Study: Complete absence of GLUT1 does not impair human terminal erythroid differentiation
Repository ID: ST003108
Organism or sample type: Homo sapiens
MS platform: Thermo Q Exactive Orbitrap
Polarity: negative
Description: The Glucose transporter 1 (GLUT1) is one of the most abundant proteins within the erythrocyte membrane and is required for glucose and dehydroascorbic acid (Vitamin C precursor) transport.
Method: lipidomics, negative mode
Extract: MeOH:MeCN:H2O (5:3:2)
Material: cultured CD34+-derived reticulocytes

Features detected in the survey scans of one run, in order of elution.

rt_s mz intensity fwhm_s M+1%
125 507.273 2.8e5 2 31
126 199.170 4.0e6 3 12
126 611.037 1.7e5 2 18
126 365.233 2.9e5 2 23
127 293.179 8.6e5 3 15
127 561.251 4.1e5 3 38
128 325.184 2.7e7 2 20
128 243.899 1.7e6 22 -
128 244.897 6.5e5 23 4
128 245.895 6.5e5 22 -
128 271.228 6.4e5 4 19
128 198.904 3.8e5 22 -
128 407.187 2.3e5 2 27
128 410.162 2.2e5 2 20
128 217.878 2.1e5 27 -
128 147.789 1.8e5 2 -
129 158.974 7.7e5 31 -
130 299.259 9.1e5 8 20
130 250.145 4.8e5 3 14
130 557.349 3.8e5 2 35
130 339.181 3.7e5 2 20
130 263.165 2.6e5 2 17
130 620.344 2.2e5 2 -
131 666.060 1.2e6 5 45
131 533.289 2.4e5 3 32
132 557.289 4.3e5 4 31
132 613.033 1.7e5 4 18
132 378.241 4.1e6 8 21
132 297.243 1.2e6 10 19
132 669.401 4.4e5 2 44
132 279.233 3.1e5 3 19
133 602.347 2.1e5 2 33
133 337.206 1.7e5 3 20
133 165.040 3.4e5 3 -
133 149.008 2.5e5 3 -
133 450.359 1.8e5 3 28
134 509.288 3.8e5 4 24
134 539.338 1.2e6 3 35
134 524.278 2.8e5 4 30
134 638.331 2.7e5 3 31
135 500.278 3.6e6 2 27
136 339.200 1.6e7 3 21
136 158.974 8.7e5 4 -
136 559.304 4.7e5 3 32
136 578.346 8.9e5 3 30
136 213.185 8.3e5 4 14
137 766.402 2.0e5 3 41
137 597.343 2.2e5 4 36
138 528.273 7.0e5 2 28
138 313.239 1.7e5 3 19
138 526.294 5.7e5 3 28
139 205.159 5.3e6 2 15
139 599.359 4.6e6 2 40
139 662.355 2.1e6 2 38
139 158.974 7.9e5 3 -
139 380.257 4.7e5 10 20
139 683.391 3.9e5 2 42
139 635.336 2.0e5 2 45
140 1279.998 5.3e5 2 31
140 664.420 1.7e5 2 39
141 755.438 3.6e5 3 47
142 464.278 4.8e5 2 25
142 480.309 1.0e6 3 23
142 281.249 4.2e5 4 22
142 684.410 2.3e5 3 -
142 557.320 1.8e5 3 -
143 554.346 1.1e7 3 29
143 299.259 9.2e5 3 20
143 750.407 8.7e5 3 43
143 729.384 2.3e5 2 39
143 847.394 2.0e5 4 62
144 599.320 4.3e6 3 31
144 524.299 2.0e6 3 27
144 654.363 9.3e5 3 34
144 640.347 3.3e5 3 34
144 608.321 2.2e5 3 -
144 475.321 2.0e5 3 -
144 299.202 1.8e5 3 -
145 473.282 5.0e6 3 31
145 452.278 2.2e6 3 21
145 622.336 9.1e5 3 31
145 582.341 4.6e5 3 32
145 489.277 2.7e5 2 -
145 538.315 1.9e5 3 28
145 580.362 2.3e6 4 31
145 239.201 3.8e5 5 17
145 550.315 3.4e5 3 36
145 682.394 2.5e5 3 -
145 393.301 1.9e5 3 -
146 227.201 2.4e7 3 16
146 158.974 9.7e5 7 -
146 309.205 3.0e5 2 16
146 277.217 2.9e5 3 19
146 687.412 1.1e6 2 39
146 610.372 2.2e5 2 34
147 528.309 2.1e6 3 30
147 507.311 2.5e5 2 31
147 608.357 1.7e5 5 28
147 478.294 9.3e5 5 26
147 650.368 3.0e5 3 37
147 669.401 2.8e5 5 42
147 524.351 2.0e5 3 31
148 538.351 2.3e5 4 32
148 506.288 2.0e5 3 -
148 671.417 1.3e6 3 40
148 540.367 5.5e5 3 28
148 740.472 4.8e5 3 44
149 395.244 5.6e6 3 24
149 734.412 3.1e6 3 44
149 831.400 9.3e5 3 59
149 755.449 6.1e5 3 48
149 773.485 4.8e5 2 40
149 556.304 4.5e5 2 30
149 707.394 2.9e5 3 40
149 553.353 2.0e5 2 -
149 568.362 1.0e6 5 31
149 521.327 2.5e5 3 44
149 578.347 2.2e5 3 32
149 509.327 2.2e5 2 30
150 327.233 5.2e5 3 20
150 489.278 3.7e5 3 -
151 436.283 4.7e5 3 23
151 638.404 2.0e5 3 38
151 158.974 1.0e6 6 -
151 566.383 5.9e5 2 32
152 253.217 1.6e6 4 18
152 708.446 2.9e5 3 40
152 669.401 5.7e5 2 42
152 732.397 3.8e5 3 46
152 692.451 2.7e5 2 40
153 294.135 3.3e5 3 14
154 241.217 5.7e6 3 16
154 303.233 3.8e6 3 23
154 462.299 7.2e5 3 27
154 727.443 1.4e6 2 48
154 790.439 4.4e5 3 49
154 491.317 2.9e5 3 -
155 279.233 6.7e6 3 19
155 653.406 3.1e6 4 43
155 530.325 5.1e5 4 25
155 561.380 3.5e5 3 -
155 433.332 1.8e5 3 28
155 606.378 1.8e5 3 38
155 582.377 3.9e7 3 31
155 508.340 3.1e6 3 29
155 577.357 8.1e5 3 -
155 559.346 7.9e5 3 -
155 640.352 6.6e5 3 44
155 664.380 5.3e5 3 30
155 585.352 5.3e5 4 31
155 568.362 4.2e5 3 32
155 687.410 2.6e5 3 51
155 341.270 2.5e5 4 -
155 558.333 2.5e5 3 -
156 655.421 5.8e7 3 44
156 739.454 3.4e6 3 48
156 691.398 2.6e6 3 43
156 866.576 1.3e6 4 49
156 715.443 7.0e5 3 -
156 610.372 6.0e5 3 -
156 701.427 3.7e5 3 43
156 745.453 2.4e5 3 -
158 718.417 1.3e7 3 44
158 480.309 2.7e6 3 27
158 507.348 1.2e6 2 -
158 815.404 8.4e5 3 58
158 578.346 5.1e5 3 34
158 306.135 4.9e5 4 18
158 671.417 3.1e5 5 42
158 329.248 1.2e6 4 28
158 267.233 1.2e6 4 21
159 481.332 6.4e5 3 35
160 146.965 5.1e5 4 -
160 250.145 3.6e5 4 -
160 892.592 2.1e5 5 -
160 305.248 1.3e6 3 23
160 787.516 2.5e5 4 59
161 255.233 4.0e8 3 18
161 533.455 2.3e6 3 36
161 511.473 2.0e6 3 37
161 158.974 1.9e6 17 -
161 270.168 1.1e6 3 -
161 389.291 8.4e5 3 32
161 340.210 7.5e5 3 19
161 585.509 6.3e5 3 -
161 353.210 4.5e5 3 -
161 256.222 4.4e5 3 -
161 426.359 2.9e5 3 -
161 355.158 2.6e5 3 -
161 313.078 2.1e5 4 -
161 266.929 1.9e5 3 -
161 413.222 1.9e5 3 -
161 606.378 1.8e5 3 31
161 361.247 1.8e5 3 -
162 337.236 4.6e6 3 18
162 585.528 5.6e5 3 58
162 568.398 4.5e5 4 33
162 591.390 3.6e5 3 21
162 431.195 3.3e5 3 -
162 432.192 3.2e5 3 23
162 596.393 2.3e5 5 38
162 858.514 1.9e5 7 57
162 323.220 1.8e5 3 -
162 465.304 7.9e6 3 31
162 244.897 4.4e5 18 -
162 217.878 2.4e5 18 -
162 491.318 2.4e5 2 -
162 355.285 2.1e5 4 -
163 141.016 5.3e5 13 -
163 736.477 2.0e5 4 33
163 464.314 2.4e6 3 20
163 466.330 2.6e5 3 31
163 936.619 2.5e5 7 -
164 505.336 2.0e5 2 33
165 281.248 2.3e7 3 20
165 363.252 3.2e5 3 23
165 477.358 1.8e5 3 30
165 331.264 2.7e6 2 24
165 479.320 3.3e5 2 32
165 711.448 2.8e5 2 44
166 523.343 1.8e5 2 42
166 894.608 2.0e6 3 55
167 479.374 7.2e5 3 37
167 652.420 2.4e5 3 34
167 576.367 6.4e5 2 34
168 269.249 5.7e6 3 19
168 369.301 3.6e5 4 27
168 610.409 1.7e5 2 32
168 307.264 4.0e5 3 21
169 848.566 1.4e6 4 48
169 493.336 2.6e5 2 35
169 242.176 2.0e5 3 17
170 874.582 5.2e5 6 57
170 381.229 2.8e5 2 24
170 461.349 2.0e5 2 31
171 367.264 2.5e5 2 25
171 846.551 6.9e5 4 51
171 477.359 3.5e5 4 29
172 395.244 4.8e5 3 25
172 1108.575 2.0e5 5 47
173 1015.618 2.0e5 2 -
173 417.322 1.9e6 3 26
173 859.537 1.2e6 2 51
173 146.965 8.0e5 16 -
173 922.533 7.0e5 2 67
173 333.280 4.5e5 3 31
173 1019.519 1.7e5 2 72
174 158.974 2.2e6 9 4
174 641.573 6.1e5 3 45
174 590.383 4.8e5 3 41
174 680.451 4.0e5 4 41
174 159.975 2.7e5 35 14
174 862.582 2.2e5 8 -
174 916.593 1.8e5 15 -
174 283.264 2.3e8 3 20
174 365.267 3.2e6 3 26
174 567.536 1.8e6 2 36
174 243.899 1.7e6 20 -
174 589.518 1.5e6 2 40
174 613.560 1.0e6 3 49
174 201.927 9.5e5 3 -
174 368.242 7.9e5 2 20
174 245.895 7.8e5 19 5
174 381.241 3.2e5 3 17
174 284.261 2.8e5 3 -
174 454.390 2.7e5 2 -
174 383.317 2.7e5 5 19
174 459.226 2.4e5 3 -
174 757.656 2.4e5 2 30
174 209.948 2.0e5 18 -
174 460.224 1.9e5 3 -
174 200.132 1.9e5 3 -
174 383.189 1.8e5 2 -
175 1010.585 4.0e5 5 66
175 1107.572 2.9e5 5 -
175 918.608 2.3e5 8 -
175 706.466 1.8e5 4 30
175 947.589 3.9e5 6 74
175 824.509 2.9e5 4 35
175 283.762 2.9e5 3 -
175 872.566 1.9e5 6 47
176 826.524 5.9e5 8 44
177 309.280 4.4e5 4 18
177 677.434 2.2e5 3 42
177 876.597 4.0e6 5 51
177 901.546 6.6e5 6 48
178 187.097 1.1e6 3 10
178 802.560 2.2e5 6 49
178 655.422 3.1e6 3 43
178 994.590 1.4e6 3 65
178 1091.577 5.2e5 3 78
178 931.594 4.3e5 3 57
178 165.040 3.8e5 3 -
178 967.571 2.3e5 3 68
179 397.332 4.6e5 3 26
179 571.437 4.4e5 3 35
179 694.467 3.4e5 3 37
179 1015.627 2.5e5 3 64
180 874.582 9.3e5 4 54
180 297.280 6.4e5 4 20
180 832.571 2.5e6 5 51
181 705.519 4.0e5 2 44
181 817.503 2.8e5 3 54
181 830.556 1.0e6 6 51
181 929.580 2.8e5 3 59
181 730.503 2.6e5 3 40
181 992.575 2.3e5 3 60
181 816.577 1.9e5 5 -
182 158.974 1.4e6 4 -
182 793.503 2.6e5 5 55
182 858.586 4.1e5 13 50
182 708.483 1.4e6 2 37
182 846.587 1.9e5 6 54
183 830.498 9.1e5 3 54
183 987.621 4.7e5 3 63
183 571.437 4.2e5 3 41
183 731.535 4.1e5 3 42
183 835.589 2.0e5 7 32
183 867.519 2.8e5 3 53
184 411.348 2.4e5 5 29
184 913.584 6.3e5 3 64
184 843.519 5.6e5 4 52
184 856.571 5.5e5 5 53
185 819.519 9.2e5 4 50
185 806.499 4.6e5 5 58
185 719.535 2.7e5 3 35
185 769.503 2.6e5 6 -
186 915.599 1.1e7 3 63
186 978.595 3.4e6 3 61
186 311.296 3.3e6 3 21
186 860.602 1.3e6 5 50
186 951.576 1.0e6 3 57
186 975.621 8.6e5 2 61
186 795.519 5.1e5 5 -
186 754.503 5.1e5 5 48
186 999.632 3.9e5 3 71
186 1075.582 3.3e5 2 76
186 762.508 3.1e5 5 42
186 856.513 2.7e5 3 -
187 857.519 8.6e5 3 -
187 845.534 7.5e5 4 50
187 771.519 4.6e5 6 -
187 337.311 2.3e5 4 -
187 740.522 1.8e5 7 38
188 782.498 1.4e6 3 47
188 499.379 8.0e5 2 34
188 832.514 7.6e5 5 77
188 869.534 6.9e5 5 54
188 780.519 2.3e5 14 46
188 858.527 1.2e6 4 -
188 883.534 8.0e5 4 58
188 134.893 4.3e5 9 -
189 808.514 1.1e7 4 48
189 821.534 1.1e6 5 52
189 830.496 3.7e5 4 -
189 797.533 3.4e5 2 -
189 425.364 3.3e5 5 28
189 733.550 8.7e6 3 44
189 871.549 1.1e6 4 54
189 736.523 6.1e5 3 39
189 659.512 5.5e5 3 36
189 784.512 4.2e5 5 43
189 772.521 2.5e5 6 -
189 363.327 2.5e5 3 26
189 815.554 2.3e5 3 -
189 709.506 2.1e5 2 -
189 507.478 1.8e5 7 44
190 564.344 3.7e6 3 35
190 738.508 6.3e5 6 44
190 847.549 4.2e5 5 63
190 796.514 2.3e6 3 -
190 823.550 6.6e5 6 -
190 325.311 3.9e5 3 19
190 758.499 3.7e5 3 45
190 782.534 2.5e5 12 41
190 745.551 2.0e5 3 48
191 759.566 8.7e6 3 47
191 762.538 6.5e5 3 45
191 764.523 5.4e5 9 51
191 685.527 5.3e5 3 42
191 884.602 2.7e5 8 -
191 841.569 2.6e5 3 -
191 798.535 2.6e5 10 -
191 695.465 2.2e5 4 39
192 834.529 1.1e7 3 51
192 655.421 5.0e6 3 46
192 860.545 2.2e6 3 63
192 223.028 1.7e6 4 -
192 760.515 9.8e5 3 41
192 239.059 9.3e5 3 -
192 1270.760 8.1e5 3 62
192 747.518 7.6e5 3 45
192 873.564 5.2e5 5 51
192 445.368 3.9e5 3 -
192 856.511 2.8e5 3 -
192 1286.756 2.8e5 3 52
192 446.376 2.6e5 3 -
192 224.027 2.2e5 4 -
192 439.379 2.0e5 5 23
192 449.254 1.8e5 3 -
